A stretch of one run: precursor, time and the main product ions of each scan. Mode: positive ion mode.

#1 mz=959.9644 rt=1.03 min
103.0013: 25, 697.7491: 24, 741.3463: 27, 797.0948: 30, 808.5877: 28
870.6071: 28, 959.9657: 999

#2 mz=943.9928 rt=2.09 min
381.3060: 54, 771.1954: 47, 772.0800: 57, 794.2754: 59, 801.6799: 48
821.6273: 58, 839.7770: 52, 872.0132: 42, 943.9900: 999

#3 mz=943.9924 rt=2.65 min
301.1720: 59, 361.0202: 48, 463.8571: 55, 640.8037: 49, 672.7568: 49
690.7841: 52, 711.8294: 61, 804.6525: 47, 833.6975: 53, 841.5660: 62
869.7665: 60, 872.0638: 32, 918.9500: 47, 923.7226: 69, 940.9878: 57
943.9899: 999

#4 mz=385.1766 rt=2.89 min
106.0717: 85, 141.0879: 76, 144.0480: 102, 149.1032: 83, 153.0515: 76
155.0697: 107, 173.1318: 85, 179.0663: 90, 183.0377: 78, 184.1002: 102
185.0385: 80, 193.1141: 80, 211.0878: 81, 218.1514: 529, 219.1555: 86
220.9955: 76, 223.0982: 90, 237.0070: 81, 251.0241: 78, 296.1180: 159
308.9571: 74, 310.0951: 100, 315.1320: 249, 321.0801: 81, 321.1873: 74
324.1544: 74, 327.1679: 80, 338.0240: 76, 363.1673: 88, 364.2339: 80
365.1520: 74, 365.1950: 76, 366.0328: 97, 382.2582: 104, 383.1875: 230
385.1786: 999

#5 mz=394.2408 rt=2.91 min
109.1063: 109, 119.0852: 107, 131.1024: 100, 136.1104: 89, 147.0928: 94
149.0934: 135, 154.1244: 87, 155.0846: 139, 155.1267: 92, 156.0975: 100
163.0742: 87, 186.1392: 103, 187.0201: 96, 208.1055: 100, 214.1291: 89
234.0838: 89, 243.1319: 87, 248.0656: 96, 277.1033: 96, 295.1734: 96
315.0530: 85, 318.1694: 118, 327.2110: 89, 333.1892: 87, 358.2209: 275
360.2262: 122, 361.2392: 92, 362.2272: 92, 376.2273: 999, 376.8765: 96
377.2278: 277, 384.2339: 103, 391.2261: 102, 392.0683: 89, 392.2271: 133
394.2411: 547

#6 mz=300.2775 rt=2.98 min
100.1099: 95, 114.1316: 110, 136.0826: 101, 140.1441: 118, 141.1485: 116
154.0726: 93, 155.0772: 101, 163.0997: 95, 170.1165: 385, 177.1274: 110
180.9890: 118, 187.0773: 116, 191.0839: 134, 199.1843: 190, 201.0546: 110
201.9558: 112, 209.1578: 103, 221.0725: 141, 225.0616: 114, 227.0936: 97
227.1738: 114, 228.1806: 101, 237.0531: 114, 240.1413: 105, 243.1065: 99
252.1070: 118, 259.1297: 110, 269.0758: 99, 272.1626: 103, 277.0968: 93
280.0533: 114, 284.7108: 95, 291.2172: 95, 298.1558: 101, 298.2002: 132
300.2757: 999

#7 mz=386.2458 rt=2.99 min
100.1101: 185, 101.1131: 80, 114.1252: 82, 138.0937: 78, 143.0894: 82
148.0600: 110, 154.1344: 114, 163.0590: 89, 167.1044: 87, 170.1172: 155
188.0534: 522, 189.0571: 93, 189.1273: 87, 199.1950: 87, 205.0477: 89
205.0782: 182, 211.1891: 82, 248.1033: 94, 253.1667: 96, 271.1244: 112
273.1683: 85, 292.7337: 96, 305.1801: 105, 309.6643: 82, 339.7645: 84
341.7300: 107, 346.1075: 118, 355.2119: 87, 370.2415: 91, 370.7231: 160
371.7236: 107, 374.1923: 80, 383.2056: 98, 384.0469: 112, 384.2015: 166
386.2439: 999

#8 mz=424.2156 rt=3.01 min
140.0516: 101, 152.0512: 132, 154.0711: 86, 166.0328: 58, 168.0439: 157
171.1148: 93, 178.0345: 92, 188.0559: 65, 193.0916: 57, 194.0648: 60
199.1093: 60, 222.0936: 103, 232.1160: 62, 236.0750: 120, 240.9238: 57
241.1153: 68, 245.0780: 61, 250.1264: 57, 252.1020: 128, 253.1115: 179
254.0964: 57, 254.1193: 132, 256.1173: 60, 268.0989: 136, 310.1514: 110
322.1634: 87, 340.1766: 87, 357.1694: 58, 358.1828: 179, 359.1771: 141
372.1966: 183, 386.2363: 86, 390.2078: 109, 406.2049: 115, 408.2244: 431
424.2160: 999

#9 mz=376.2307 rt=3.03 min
100.1078: 31, 138.0922: 36, 152.0504: 45, 163.1125: 37, 188.0519: 72
196.1696: 50, 227.1787: 48, 313.1978: 52, 329.1845: 43, 332.1464: 39
344.1627: 35, 358.2217: 41, 362.4056: 37, 363.2295: 51, 373.1921: 38
374.2149: 999, 376.2286: 368

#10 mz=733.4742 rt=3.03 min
100.1124: 107, 121.0618: 39, 123.0776: 41, 154.1210: 61, 156.1053: 119
168.1097: 42, 170.1171: 62, 186.1494: 69, 205.0791: 45, 215.1411: 39
234.0413: 40, 304.1524: 151, 310.2019: 86, 325.2263: 107, 336.1815: 284
357.1130: 39, 393.1887: 45, 410.2370: 38, 424.2296: 78, 437.2117: 39
444.2456: 69, 445.2326: 48, 458.2516: 212, 459.2538: 104, 504.3236: 38
521.3097: 91, 522.3242: 39, 553.3993: 116, 554.3876: 53, 616.9127: 38
667.0698: 39, 701.4427: 183, 702.4480: 159, 703.4406: 47, 730.4124: 51
733.4736: 999

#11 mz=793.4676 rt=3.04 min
114.1274: 59, 184.0841: 63, 188.0559: 59, 205.0706: 51, 205.1361: 55
258.0800: 54, 261.0331: 64, 269.1242: 61, 287.1556: 51, 310.1584: 51
323.1218: 63, 325.2306: 86, 362.2768: 52, 392.2381: 59, 393.2451: 61
408.1756: 51, 432.2238: 58, 434.2371: 56, 451.2177: 51, 452.2621: 78
460.2592: 56, 463.3515: 55, 483.0671: 64, 520.1295: 70, 520.9559: 52
533.3735: 54, 564.4000: 56, 579.1721: 61, 656.3797: 55, 666.8127: 67
733.3630: 56, 744.2854: 54, 757.5054: 55, 790.5560: 70, 791.4798: 54
793.4661: 999

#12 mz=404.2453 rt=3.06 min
100.1110: 76, 114.1268: 47, 130.0585: 45, 137.0991: 44, 147.0857: 63
159.1134: 44, 165.0934: 44, 165.1139: 48, 176.1064: 53, 179.1383: 45
188.0498: 113, 189.0556: 44, 189.0917: 46, 190.9601: 57, 199.1598: 48
205.0793: 93, 232.0572: 44, 258.1118: 44, 264.1583: 46, 266.1709: 47
307.1722: 49, 308.1514: 50, 319.1438: 43, 322.9481: 47, 336.1058: 50
379.1947: 50, 385.1554: 46, 385.2542: 61, 387.1971: 57, 388.2139: 48
401.1691: 48, 401.2637: 101, 401.7616: 112, 402.2055: 69, 402.2463: 67
404.2446: 999

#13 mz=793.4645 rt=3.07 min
114.1274: 131, 138.0960: 81, 167.0710: 62, 170.1126: 62, 188.0534: 138
190.0508: 154, 205.0801: 66, 214.9893: 80, 227.1746: 62, 272.0937: 67
274.1527: 69, 297.6922: 88, 325.1157: 69, 374.2000: 64, 386.1013: 102
436.1511: 97, 436.2259: 71, 463.3000: 74, 464.2318: 114, 468.2525: 74
487.1349: 66, 489.2986: 78, 507.9459: 71, 518.1114: 71, 538.7260: 66
538.9061: 76, 559.3214: 92, 570.1926: 71, 721.3607: 93, 748.1182: 67
755.3540: 67, 757.4505: 64, 767.4961: 64, 769.4829: 73, 782.8069: 71
793.4670: 999

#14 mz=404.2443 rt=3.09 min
100.1127: 62, 114.1281: 155, 115.1307: 73, 154.1231: 118, 170.1175: 130
171.1223: 46, 172.1225: 46, 173.0253: 53, 186.1444: 59, 188.0533: 137
189.0585: 53, 190.0559: 126, 207.1020: 48, 218.1519: 49, 240.9948: 57
241.1899: 65, 257.1133: 49, 261.1328: 44, 290.1875: 45, 299.2224: 46
325.1014: 47, 338.1694: 45, 345.1049: 43, 364.1962: 52, 367.2298: 44
369.2373: 66, 384.7575: 53, 385.2515: 146, 387.2520: 44, 392.7547: 44
397.2244: 47, 400.7636: 73, 401.2611: 568, 401.7619: 368, 402.2685: 67
404.2435: 999

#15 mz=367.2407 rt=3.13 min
107.0489: 71, 110.0983: 59, 123.0711: 57, 131.0866: 55, 137.1155: 56
138.0901: 455, 139.0907: 133, 149.0587: 91, 156.1036: 76, 162.0948: 53
170.1173: 999, 171.1221: 123, 177.0322: 62, 185.1626: 180, 186.1524: 232
213.1609: 468, 214.1594: 61, 227.1697: 55, 233.1136: 61, 257.1505: 52
268.1996: 141, 277.1964: 78, 284.2097: 205, 284.7094: 135, 293.2120: 86
304.1480: 97, 305.1537: 55, 310.2010: 72, 323.1021: 52, 335.2184: 52
346.1630: 147, 351.2295: 530, 351.7310: 354, 365.1892: 133, 365.2910: 59
367.2383: 240

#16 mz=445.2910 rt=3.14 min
100.1110: 253, 152.0571: 177, 153.0615: 173, 155.0327: 163, 168.0759: 160
188.0533: 173, 190.0784: 253, 195.0793: 177, 196.1659: 173, 242.1178: 160
247.9311: 160, 254.1496: 163, 256.1238: 173, 260.1978: 163, 261.1972: 177
286.1111: 167, 288.1380: 160, 298.2008: 191, 336.0841: 212, 347.1765: 222
357.1771: 180, 364.1583: 208, 366.2426: 170, 377.7313: 160, 393.2479: 167
393.7490: 184, 404.2415: 507, 404.7433: 999, 405.2388: 160, 405.7250: 226
406.7094: 205, 424.2149: 177, 431.2108: 191, 442.2265: 173, 443.2377: 208
445.2872: 746

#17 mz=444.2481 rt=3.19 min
100.1118: 88, 122.0158: 76, 143.0824: 76, 152.0555: 122, 165.0936: 93
170.0427: 82, 176.1199: 74, 180.0560: 111, 188.0526: 196, 195.0736: 94
254.1593: 74, 266.1841: 97, 276.1064: 116, 277.1105: 90, 294.1252: 110
309.0661: 77, 326.0534: 97, 329.8957: 80, 361.2059: 86, 390.2013: 79
393.2088: 74, 393.2493: 139, 393.7181: 77, 394.7654: 76, 397.2423: 85
404.2423: 207, 404.7454: 318, 406.2164: 122, 406.2523: 76, 410.2327: 91
412.3000: 77, 424.2168: 182, 426.2064: 74, 427.1786: 80, 441.7852: 76
444.2456: 999

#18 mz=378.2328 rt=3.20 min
97.0090: 82, 100.1116: 117, 123.0469: 82, 130.0473: 104, 139.1155: 85
152.0512: 80, 154.0633: 149, 154.1296: 90, 157.1040: 80, 163.1151: 107
170.1185: 137, 188.0507: 152, 192.1200: 84, 205.0921: 109, 213.1608: 82
219.1122: 155, 221.0846: 97, 221.1172: 89, 222.1068: 94, 227.1744: 84
250.1467: 182, 252.1200: 90, 273.1522: 109, 278.1736: 80, 292.1283: 104
320.6564: 127, 336.1743: 115, 347.2086: 80, 358.1824: 120, 359.6794: 92
364.2269: 139, 369.2351: 102, 374.2005: 95, 375.2053: 82, 376.2262: 254
378.2305: 999

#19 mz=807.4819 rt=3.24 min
466.1779: 6, 489.3369: 7, 547.3749: 7, 585.6709: 6, 587.3820: 6
721.3929: 6, 775.4581: 7, 803.5282: 7, 804.5049: 5, 805.3471: 5
805.5076: 5, 807.4818: 999

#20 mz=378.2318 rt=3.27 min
99.0148: 95, 117.0676: 108, 138.0927: 117, 142.0226: 80, 157.1463: 79
168.0527: 75, 170.1164: 249, 171.1203: 99, 179.0905: 75, 198.0577: 77
198.1109: 88, 199.1993: 80, 227.1697: 116, 228.1790: 86, 250.1436: 127
256.0379: 77, 293.1667: 79, 293.9544: 75, 301.2262: 76, 310.2010: 130
319.0687: 76, 320.1219: 89, 336.1754: 116, 338.1416: 77, 359.1547: 92
359.2369: 243, 359.7355: 398, 360.2278: 79, 362.1768: 85, 363.2323: 120
365.2531: 91, 374.7665: 75, 375.2513: 108, 376.1356: 92, 376.2342: 132
378.2307: 999

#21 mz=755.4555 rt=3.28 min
159.0809: 82, 170.1187: 94, 186.1477: 82, 188.0576: 90, 205.0933: 88
220.0943: 84, 225.1246: 90, 225.1783: 100, 229.0897: 86, 295.1670: 82
336.1914: 133, 368.1535: 102, 380.1995: 88, 420.2988: 86, 438.2587: 96
438.3105: 100, 512.0546: 107, 529.0416: 113, 532.3948: 127, 575.3832: 90
592.7004: 86, 597.0937: 84, 607.4032: 699, 608.4039: 269, 609.4018: 97
631.6524: 86, 678.7693: 86, 697.3861: 88, 713.4451: 88, 723.4423: 92
733.4821: 105, 738.4387: 86, 751.5021: 201, 753.4360: 88, 753.4837: 86
755.4542: 999

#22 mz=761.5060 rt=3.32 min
100.1119: 93, 114.1274: 165, 138.0867: 126, 146.1049: 82, 154.1240: 196
170.1178: 112, 172.1225: 102, 184.1036: 102, 186.1440: 137, 215.1236: 81
223.1534: 79, 234.1327: 82, 242.1951: 91, 255.2103: 89, 304.1598: 110
321.1659: 81, 334.1820: 95, 336.1781: 277, 346.2187: 79, 458.2551: 317
459.2513: 103, 490.2764: 88, 508.3184: 89, 521.3257: 110, 522.3267: 86
581.4083: 119, 582.4257: 88, 583.8467: 88, 608.3901: 79, 662.9637: 95
729.4833: 424, 729.5554: 88, 730.4765: 100, 743.4711: 96, 758.4533: 84
761.4986: 999

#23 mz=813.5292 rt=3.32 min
114.1271: 172, 115.1322: 76, 135.0098: 76, 135.0977: 91, 138.0914: 67
140.0677: 73, 169.1431: 74, 170.1189: 121, 188.0513: 411, 205.0789: 400
227.1086: 88, 240.1428: 77, 260.1681: 80, 267.2078: 70, 292.1891: 110
358.2347: 71, 374.1974: 122, 394.1838: 74, 419.2390: 88, 464.2394: 116
508.4754: 71, 528.2751: 97, 539.9139: 68, 559.3304: 97, 560.3607: 77
561.3527: 102, 694.3981: 145, 723.7950: 73, 781.5040: 258, 782.5093: 156
784.5131: 94, 785.5213: 80, 809.4844: 193, 810.4838: 145, 811.4849: 139
813.5278: 999

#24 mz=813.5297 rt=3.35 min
98.0664: 72, 114.1275: 400, 115.1303: 65, 130.1288: 74, 148.9380: 72
154.1225: 194, 158.1216: 81, 170.1171: 99, 188.0544: 291, 189.0530: 113
196.1239: 69, 205.0810: 356, 206.0721: 69, 210.1606: 69, 250.0853: 72
255.1131: 84, 260.1639: 137, 335.2050: 72, 356.1763: 69, 374.1904: 66
432.2525: 82, 434.1788: 78, 458.2017: 102, 464.2340: 68, 465.2370: 107
474.3620: 66, 496.2596: 104, 528.2950: 68, 559.3247: 109, 781.5072: 207
782.5043: 130, 783.5140: 112, 809.4827: 224, 809.5430: 102, 810.4728: 116
813.5287: 999

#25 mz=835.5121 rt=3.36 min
95.0856: 91, 130.0925: 131, 134.1024: 127, 137.0921: 77, 201.0489: 91
209.1203: 95, 218.0937: 101, 243.1127: 87, 284.8498: 107, 305.9245: 81
316.2057: 79, 374.9587: 87, 379.0124: 142, 409.1893: 77, 423.6802: 125
432.2110: 91, 446.2593: 89, 466.6774: 79, 478.3235: 81, 480.1927: 168
527.1885: 85, 538.1854: 81, 550.6587: 93, 582.3085: 83, 591.3146: 117
594.2997: 85, 652.0878: 85, 652.7894: 89, 661.2835: 79, 748.3916: 164
762.4155: 81, 779.4599: 89, 783.4806: 119, 818.5264: 83, 832.4005: 107
835.5157: 999

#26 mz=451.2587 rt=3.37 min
137.0947: 98, 140.0700: 98, 159.1234: 105, 163.1835: 107, 165.0934: 100
178.0876: 98, 189.1109: 98, 194.0612: 102, 196.0236: 98, 198.9941: 129
204.1376: 153, 211.0330: 124, 218.1475: 364, 227.2465: 105, 236.0863: 111
250.9012: 100, 296.8411: 124, 327.0456: 116, 353.6648: 98, 361.0465: 126
361.2091: 105, 368.1989: 129, 369.1805: 999, 370.1824: 305, 371.1761: 246
372.1799: 120, 387.6789: 124, 393.2161: 109, 412.2172: 111, 414.2626: 102
415.0196: 120, 419.2365: 105, 437.3073: 118, 448.2184: 190, 449.2136: 113
451.2580: 410

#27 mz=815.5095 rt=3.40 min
114.1272: 268, 151.0734: 90, 158.1172: 116, 170.1241: 80, 171.1213: 125
187.0447: 79, 187.1291: 79, 188.0504: 225, 189.0570: 150, 196.1296: 80
198.1416: 87, 205.0787: 461, 293.1938: 82, 350.2336: 80, 375.1903: 126
388.3063: 97, 406.2158: 79, 426.1668: 99, 458.1225: 106, 458.2487: 79
475.2470: 89, 497.2617: 118, 512.2659: 92, 541.3254: 82, 559.3262: 176
562.1705: 92, 578.3343: 82, 690.3710: 85, 694.3997: 176, 700.2216: 82
722.4290: 106, 723.4372: 104, 783.4955: 97, 804.7825: 94, 813.5344: 328
815.5054: 999

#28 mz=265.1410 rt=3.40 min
95.0508: 37, 121.0630: 31, 123.0799: 32, 130.0359: 40, 135.1162: 36
136.8290: 31, 143.0728: 35, 146.0616: 34, 149.0595: 35, 151.0712: 54
166.1334: 38, 175.1174: 64, 178.9759: 34, 179.0398: 42, 179.0691: 41
186.0929: 36, 187.0722: 36, 199.0700: 36, 201.1252: 33, 206.0048: 38
207.0906: 32, 209.0888: 33, 211.1198: 35, 213.0883: 38, 219.1004: 86
219.9731: 31, 224.0825: 38, 232.8463: 33, 235.1235: 36, 240.0133: 36
245.1153: 32, 245.1539: 56, 247.0637: 38, 263.1262: 150, 263.1638: 75
265.1421: 999

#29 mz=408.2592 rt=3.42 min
114.0891: 106, 114.1280: 260, 128.1408: 104, 138.0928: 161, 158.1148: 159
166.0689: 176, 168.0448: 153, 170.1178: 296, 172.0363: 112, 179.0703: 145
186.1474: 143, 187.1414: 145, 188.0535: 882, 193.0505: 131, 193.0892: 116
205.0789: 141, 206.0778: 104, 208.0813: 215, 223.1309: 112, 229.1888: 151
261.1089: 157, 266.1643: 104, 340.1750: 135, 348.2046: 110, 374.2128: 180
375.2633: 123, 376.7298: 106, 377.7299: 315, 390.2109: 388, 391.2071: 161
391.2462: 151, 392.2440: 272, 392.7411: 129, 393.2223: 145, 406.2043: 202
408.2565: 999

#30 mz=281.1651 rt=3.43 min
48.9249: 85, 111.0232: 91, 111.0777: 83, 120.0188: 103, 121.0995: 116
123.0798: 83, 125.0975: 83, 128.0643: 118, 134.0612: 206, 135.0629: 83
135.1185: 97, 138.9627: 101, 140.1406: 138, 147.0881: 99, 148.1092: 83
149.1324: 116, 159.0782: 91, 161.1039: 97, 161.1306: 103, 177.1591: 93
201.0348: 87, 203.1033: 999, 204.1103: 221, 209.0974: 89, 215.1381: 107
216.0820: 99, 221.1146: 85, 225.0885: 114, 225.1303: 93, 247.1668: 89
262.1532: 107, 265.2235: 116, 269.1241: 130, 279.1498: 89, 279.1907: 464
281.1644: 896

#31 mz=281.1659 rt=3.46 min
101.0040: 58, 105.0697: 82, 106.0635: 52, 119.0852: 58, 123.1173: 46
125.0995: 49, 134.0596: 95, 135.1161: 53, 147.0591: 66, 147.1146: 43
148.1108: 58, 149.0351: 54, 156.9416: 53, 181.1229: 46, 188.0504: 67
191.0316: 49, 191.0948: 58, 196.0821: 54, 200.0708: 58, 203.1035: 999
204.1097: 139, 209.0772: 49, 220.0704: 63, 222.1272: 49, 227.1415: 47
234.8976: 43, 245.2243: 46, 247.2387: 64, 254.1588: 72, 261.0790: 45
261.1459: 69, 263.1014: 57, 279.0915: 49, 279.1224: 46, 279.1934: 188
281.1647: 106

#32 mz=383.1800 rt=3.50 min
114.0934: 30, 114.1274: 30, 133.0627: 48, 144.1102: 45, 151.0832: 31
151.1125: 30, 161.0943: 28, 165.1318: 29, 171.0293: 30, 192.1281: 28
203.1042: 153, 204.1128: 46, 204.1354: 53, 217.1601: 30, 219.1532: 28
221.1140: 28, 235.0411: 33, 245.1185: 28, 248.9034: 31, 249.1421: 31
265.1393: 28, 272.1364: 29, 274.2418: 28, 282.1489: 30, 293.9166: 32
301.1361: 32, 306.9037: 31, 308.9818: 33, 313.1978: 28, 326.3909: 32
340.1221: 30, 358.0727: 38, 361.1033: 32, 367.1740: 29, 368.1570: 34
383.1791: 999

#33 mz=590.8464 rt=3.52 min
92.9955: 24, 119.0730: 25, 130.0881: 31, 134.0967: 322, 134.1193: 27
232.1588: 55, 301.1396: 26, 314.8025: 28, 343.9634: 30, 351.7005: 26
376.7610: 29, 396.2460: 73, 396.7545: 51, 399.2907: 46, 408.7589: 29
411.2414: 24, 427.2839: 27, 428.2920: 25, 446.2681: 42, 503.4883: 29
515.3135: 74, 515.8212: 52, 516.3222: 51, 516.8076: 42, 517.3417: 31
524.3293: 25, 525.2616: 43, 526.3057: 378, 526.8058: 271, 527.3056: 100
527.7996: 37, 533.3256: 42, 566.3200: 26, 589.3334: 30, 590.8458: 999

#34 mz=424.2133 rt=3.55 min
141.0611: 96, 152.0498: 169, 156.0554: 100, 161.0954: 98, 182.0564: 159
213.1625: 111, 220.0718: 126, 224.1105: 128, 295.1320: 139, 312.1609: 126
315.1734: 91, 331.1184: 100, 342.1633: 134, 345.1628: 115, 354.1550: 154
355.1580: 123, 358.2179: 531, 359.2201: 201, 370.1762: 134, 374.1778: 96
376.2302: 503, 377.2347: 297, 378.2320: 110, 386.2344: 126, 389.1917: 134
394.2069: 118, 399.8790: 166, 400.2124: 100, 404.1868: 161, 404.2578: 184
405.2670: 118, 406.2048: 207, 407.2007: 116, 421.2484: 96, 422.2704: 408
424.2140: 999

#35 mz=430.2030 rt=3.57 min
98.0980: 51, 133.0995: 70, 137.0946: 59, 157.0989: 62, 161.1358: 53
177.1116: 53, 185.1280: 67, 196.1676: 234, 197.1697: 77, 198.1445: 53
209.1263: 53, 267.2112: 64, 276.0577: 61, 277.1600: 56, 303.1809: 58
313.1662: 91, 329.1889: 232, 330.1883: 101, 348.6674: 62, 352.8234: 53
354.9726: 53, 369.2515: 93, 384.2149: 51, 392.2344: 51, 396.2137: 54
404.2311: 61, 404.8612: 54, 405.2658: 51, 414.2243: 113, 414.2610: 89
415.2113: 51, 417.8996: 56, 427.2202: 72, 428.1949: 149, 428.3597: 62
430.2011: 999

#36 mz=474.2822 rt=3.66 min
107.0868: 104, 152.0559: 92, 196.0682: 89, 220.0924: 139, 235.1270: 92
236.1224: 155, 244.8848: 92, 255.0811: 104, 260.1605: 104, 269.1078: 94
278.1315: 113, 290.1367: 161, 292.9006: 94, 335.0521: 94, 358.2130: 91
358.2292: 115, 359.2495: 98, 360.2476: 222, 374.1862: 89, 376.2057: 107
389.2427: 107, 402.2599: 128, 413.1890: 91, 415.2589: 91, 418.2371: 96
426.7256: 100, 427.7417: 107, 457.2336: 92, 457.2766: 92, 458.2629: 109
458.3950: 115, 471.2585: 91, 472.2135: 128, 472.2654: 252, 472.3574: 437
474.2839: 999

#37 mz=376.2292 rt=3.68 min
95.0469: 80, 123.0798: 77, 126.0363: 99, 133.0673: 75, 133.1031: 72
135.0815: 74, 146.1025: 70, 152.0535: 69, 153.0643: 77, 157.0951: 74
179.0757: 74, 189.0233: 70, 198.1443: 69, 221.1258: 72, 228.0634: 94
229.1485: 80, 230.1028: 69, 234.1814: 74, 255.3216: 95, 265.9080: 70
266.1287: 109, 278.2411: 87, 286.1413: 70, 289.1651: 69, 291.1525: 70
293.1630: 77, 301.2086: 72, 309.8500: 70, 313.2135: 94, 324.6995: 80
326.0818: 87, 342.1883: 109, 358.2211: 149, 373.2036: 70, 374.2137: 462
376.2284: 999

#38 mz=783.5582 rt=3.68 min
100.1110: 90, 114.0870: 82, 115.0542: 104, 138.0937: 80, 154.1270: 84
165.0858: 76, 263.1500: 76, 273.0927: 80, 299.1776: 84, 303.1288: 94
311.1055: 86, 327.1896: 80, 340.9836: 74, 342.1865: 84, 356.1846: 124
359.1356: 84, 373.2514: 82, 392.2499: 76, 398.2802: 74, 430.1160: 70
432.2196: 78, 494.2375: 86, 496.2661: 80, 498.6765: 102, 503.8276: 76
524.8425: 70, 594.9212: 80, 615.3268: 70, 666.8641: 76, 686.0007: 112
692.5951: 80, 704.3353: 70, 763.4055: 70, 766.5652: 112, 779.4139: 72
783.5593: 999

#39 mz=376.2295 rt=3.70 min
97.0697: 13, 105.0718: 12, 137.0978: 18, 139.0553: 19, 141.0446: 12
149.0401: 12, 151.0612: 20, 157.0739: 12, 157.0939: 13, 161.0539: 16
161.0954: 13, 167.0787: 18, 179.1490: 12, 180.0932: 12, 190.0701: 18
191.1307: 12, 192.0801: 14, 229.0052: 13, 253.1143: 14, 261.1373: 20
269.0067: 13, 272.1332: 12, 305.1072: 14, 315.0652: 12, 320.9056: 13
326.1935: 21, 330.1649: 14, 342.1873: 35, 344.2153: 26, 345.2061: 14
356.9589: 13, 358.2219: 95, 359.2194: 25, 373.2844: 14, 374.2129: 177
376.2306: 999

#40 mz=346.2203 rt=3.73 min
50.9075: 23, 93.0665: 23, 105.0698: 40, 117.0740: 22, 120.0800: 22
137.0432: 31, 138.1007: 24, 142.0462: 25, 147.1137: 25, 165.0521: 42
166.0667: 35, 173.0927: 24, 181.1221: 31, 183.0675: 29, 191.0895: 24
193.0866: 22, 203.1399: 38, 214.9806: 24, 217.1178: 28, 248.9757: 23
249.1359: 25, 261.1435: 24, 273.1461: 25, 283.0992: 25, 296.9785: 27
300.1748: 25, 301.1370: 38, 307.1583: 25, 312.0611: 23, 315.0886: 24
316.3900: 28, 328.2144: 25, 331.1966: 22, 344.2317: 30, 344.2625: 23
346.2208: 999

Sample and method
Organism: Cyanobacteria
MS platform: maXis
Preparation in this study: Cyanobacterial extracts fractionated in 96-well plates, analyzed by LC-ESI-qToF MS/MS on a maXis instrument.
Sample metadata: method: LC-ESI-qToF MS/MS, maXis
Study: Cyanobacteria
